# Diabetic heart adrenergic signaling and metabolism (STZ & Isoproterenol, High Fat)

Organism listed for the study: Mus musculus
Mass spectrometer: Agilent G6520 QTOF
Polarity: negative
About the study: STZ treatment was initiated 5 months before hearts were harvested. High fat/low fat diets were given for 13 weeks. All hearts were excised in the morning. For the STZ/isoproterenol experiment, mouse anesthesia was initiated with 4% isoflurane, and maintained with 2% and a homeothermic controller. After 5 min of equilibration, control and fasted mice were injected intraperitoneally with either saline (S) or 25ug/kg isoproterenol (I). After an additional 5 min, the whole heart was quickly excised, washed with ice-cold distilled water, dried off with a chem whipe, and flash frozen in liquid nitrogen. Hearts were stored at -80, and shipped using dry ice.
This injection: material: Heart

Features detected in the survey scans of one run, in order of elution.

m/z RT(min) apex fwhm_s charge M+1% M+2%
346.096 10.27 7.7e2 34 - - -
258.849 10.27 7.2e2 9 - - -
389.314 10.27 6.8e2 10 - - -
198.895 10.29 1.1e3 71 - - -
193.055 10.29 8.4e2 33 - - -
208.071 10.30 1.2e3 25 - - -
501.261 10.30 8.5e2 10 - - -
135.896 10.32 1.2e3 60 - - -
200.893 10.32 7.4e2 20 - - -
341.032 10.32 7.2e2 22 - - -
406.161 10.34 9.5e2 32 - - -
288.072 10.34 8.5e2 13 - - -
388.136 10.35 1.2e3 56 - - -
176.898 10.37 1.1e3 8 - - -
248.046 10.39 1.3e3 33 - - -
331.266 10.39 9.5e2 8 - - -
233.924 10.39 8.9e2 9 - - -
432.263 10.39 8.0e2 9 - - -
285.100 10.40 1.3e3 32 - - -
367.244 10.40 1.3e3 64 - - -
317.096 10.40 1.1e3 19 - - -
195.036 10.40 7.3e2 9 - - -
312.910 10.42 8.7e2 13 - - -
174.833 10.42 8.5e2 9 - - -
174.957 10.42 8.2e2 11 - - -
261.058 10.44 1.2e3 36 - - -
388.132 10.44 1.1e3 12 - - -
94.926 10.44 1.1e3 36 - - -
268.804 10.44 7.9e2 13 - - -
132.870 10.45 1.6e3 43 - - -
288.907 10.45 1.5e3 17 - - -
326.033 10.45 1.0e3 41 - - -
290.069 10.45 8.4e2 21 - - -
444.137 10.47 1.1e3 36 - - -
150.887 10.47 1.0e3 16 - - -
250.983 10.47 9.9e2 40 - - -
164.836 10.47 8.6e2 14 - - -
635.352 10.47 8.4e2 40 - - -
275.055 10.47 6.8e2 23 - - -
488.272 10.49 8.2e2 14 - - -
284.267 10.49 6.9e2 15 - - -
152.885 10.50 8.0e2 20 - - -
272.882 10.50 7.1e2 7 - - -
501.264 10.53 9.8e2 38 - - -
461.276 10.53 8.4e2 7 - - -
263.006 10.53 8.0e2 12 - - -
253.019 10.53 7.4e2 17 - - -
329.094 10.55 1.3e3 76 - - -
316.067 10.55 9.3e2 11 - - -
332.107 10.55 8.4e2 9 - - -
291.103 10.55 8.2e2 5 - - -
415.179 10.55 7.8e2 9 - - -
174.955 10.55 7.7e2 14 - - -
326.037 10.57 8.3e2 8 - - -
463.265 10.57 8.1e2 5 - - -
433.290 10.58 9.8e2 20 - - -
472.245 10.58 8.8e2 42 - - -
402.144 10.58 8.3e2 19 - - -
347.089 10.60 1.5e3 20 - - -
188.940 10.60 1.3e3 39 - - -
389.126 10.62 1.0e3 18 - - -
503.271 10.62 8.1e2 4 - - -
233.045 10.63 1.1e3 19 - - -
421.226 10.63 9.8e2 72 - - -
235.000 10.63 7.5e2 19 - - -
326.032 10.65 9.8e2 16 - - -
193.059 10.65 7.6e2 12 - - -
938.003 10.65 7.4e2 141 - - -
258.924 10.68 1.2e3 12 - - -
195.907 10.68 9.3e2 125 - - -
444.132 10.70 1.0e3 7 - - -
331.107 10.70 1.0e3 12 - - -
255.822 10.70 8.1e2 21 - - -
360.144 10.70 7.9e2 13 - - -
447.266 10.72 9.5e2 12 - - -
488.264 10.72 7.5e2 14 - - -
246.899 10.72 7.0e2 21 - - -
372.132 10.75 9.5e2 22 - - -
248.045 10.78 1.2e3 21 - - -
346.098 10.78 9.7e2 22 - - -
196.905 10.78 8.1e2 39 - - -
341.033 10.78 7.0e2 7 - - -
285.096 10.80 1.0e3 5 - - -
136.935 10.82 1.4e3 47 - - -
346.094 10.82 9.1e2 37 - - -
193.056 10.82 7.1e2 62 - - -
176.898 10.82 7.0e2 9 - - -
331.102 10.83 1.2e3 8 - - -
289.064 10.83 1.2e3 9 - - -
208.073 10.83 1.1e3 28 - - -
521.111 10.83 1.0e3 46 - - -
253.018 10.85 6.8e2 15 - - -
257.821 10.87 8.4e2 64 - - -
517.277 10.88 8.4e2 18 - - -
250.042 10.88 7.0e2 10 - - -
331.109 10.90 1.1e3 11 - - -
290.067 10.90 7.3e2 8 - - -
316.065 10.92 1.1e3 95 - - -
332.101 10.92 9.5e2 9 - - -
177.042 10.92 8.8e2 8 - - -
463.268 10.92 8.7e2 6 - - -
406.160 10.92 7.8e2 19 - - -
289.069 10.93 1.1e3 8 - - -
326.030 10.93 9.9e2 7 - - -
389.125 10.93 9.4e2 10 - - -
291.099 10.93 8.9e2 17 - - -
1005.012 10.93 7.6e2 106 - - -
233.044 10.95 9.7e2 23 - - -
192.070 10.95 9.4e2 64 - - -
332.094 10.95 9.1e2 8 - - -
661.367 10.95 8.2e2 38 - - -
473.270 10.95 8.0e2 19 - - -
529.291 10.97 7.5e2 10 - - -
248.974 10.98 1.3e3 37 - - -
503.279 10.98 1.1e3 22 - - -
318.147 10.98 7.9e2 12 - - -
372.132 10.98 7.7e2 15 - - -
465.137 11.00 9.5e2 8 - - -
488.261 11.00 7.9e2 16 - - -
255.823 11.02 9.6e2 43 - - -
488.270 11.02 8.7e2 14 - - -
513.287 11.03 8.6e2 32 - - -
297.828 11.03 7.7e2 12 - - -
435.281 11.03 7.6e2 16 - - -
966.000 11.05 1.4e3 183 1 23 -
391.287 11.05 1.4e3 57 - - -
444.139 11.05 9.3e2 33 - - -
402.146 11.05 8.1e2 15 - - -
233.925 11.07 1.1e3 24 - - -
486.252 11.07 9.7e2 60 - - -
288.070 11.07 9.3e2 30 - - -
474.249 11.07 6.9e2 7 - - -
289.069 11.08 1.1e3 7 - - -
513.294 11.08 9.1e2 22 - - -
208.072 11.08 9.0e2 72 - - -
406.160 11.08 7.0e2 17 - - -
331.105 11.12 1.2e3 16 - - -
304.066 11.12 8.6e2 33 - - -
146.029 11.12 8.3e2 56 - - -
390.133 11.12 8.2e2 13 - - -
198.899 11.12 7.1e2 8 - - -
617.346 11.13 7.2e2 32 - - -
367.069 11.13 7.0e2 27 - - -
248.974 11.15 1.1e3 61 - - -
261.126 11.15 7.3e2 14 - - -
460.245 11.16 7.2e2 18 - - -
177.038 11.18 7.2e2 11 - - -
138.942 11.18 7.0e2 16 - - -
502.256 11.20 9.7e2 33 - - -
275.104 11.20 9.4e2 21 - - -
360.139 11.20 7.0e2 21 - - -
959.974 11.21 1.4e3 299 - - -
372.137 11.21 7.9e2 19 - - -
198.959 11.21 7.4e2 30 - - -
290.068 11.21 7.2e2 8 - - -
317.096 11.23 1.3e3 38 - - -
263.007 11.25 8.3e2 45 - - -
446.232 11.25 7.1e2 8 - - -
402.141 11.26 9.3e2 7 - - -
463.279 11.26 8.4e2 16 - - -
275.055 11.26 7.7e2 12 - - -
637.209 11.28 1.2e3 73 - - -
285.100 11.28 1.2e3 81 - - -
257.824 11.28 8.4e2 11 - - -
415.176 11.28 7.4e2 11 - - -
329.092 11.30 1.5e3 9 - - -
444.243 11.30 8.1e2 20 - - -
691.981 11.30 7.2e2 8 - - -
515.280 11.31 1.4e3 40 - - -
517.270 11.31 1.0e3 17 - - -
174.060 11.33 1.3e3 166 - - -
232.996 11.33 1.1e3 11 - - -
332.105 11.33 1.0e3 22 - - -
475.283 11.33 7.8e2 6 - - -
177.040 11.35 8.3e2 7 - - -
233.048 11.35 7.9e2 9 - - -
367.244 11.36 8.4e2 17 - - -
490.274 11.36 8.1e2 37 - - -
134.973 11.36 7.1e2 51 - - -
432.258 11.38 8.1e2 8 - - -
360.144 11.38 7.3e2 20 - - -
261.126 11.38 7.1e2 22 - - -
219.847 11.40 9.6e2 40 - - -
168.837 11.40 8.8e2 70 - - -
458.216 11.40 7.7e2 21 - - -
304.068 11.40 7.0e2 8 - - -
331.099 11.41 1.1e3 9 - - -
317.100 11.43 1.3e3 10 - - -
521.113 11.43 8.5e2 39 - - -
474.251 11.43 7.4e2 12 - - -
176.896 11.43 7.2e2 17 - - -
545.281 11.43 7.0e2 8 - - -
173.959 11.46 1.1e3 81 - - -
389.125 11.46 1.0e3 22 - - -
513.292 11.46 9.4e2 17 - - -
372.134 11.46 8.5e2 47 - - -
291.098 11.46 8.5e2 25 - - -
248.046 11.48 1.2e3 68 - - -
447.272 11.48 1.1e3 21 - - -
635.357 11.48 1.1e3 15 - - -
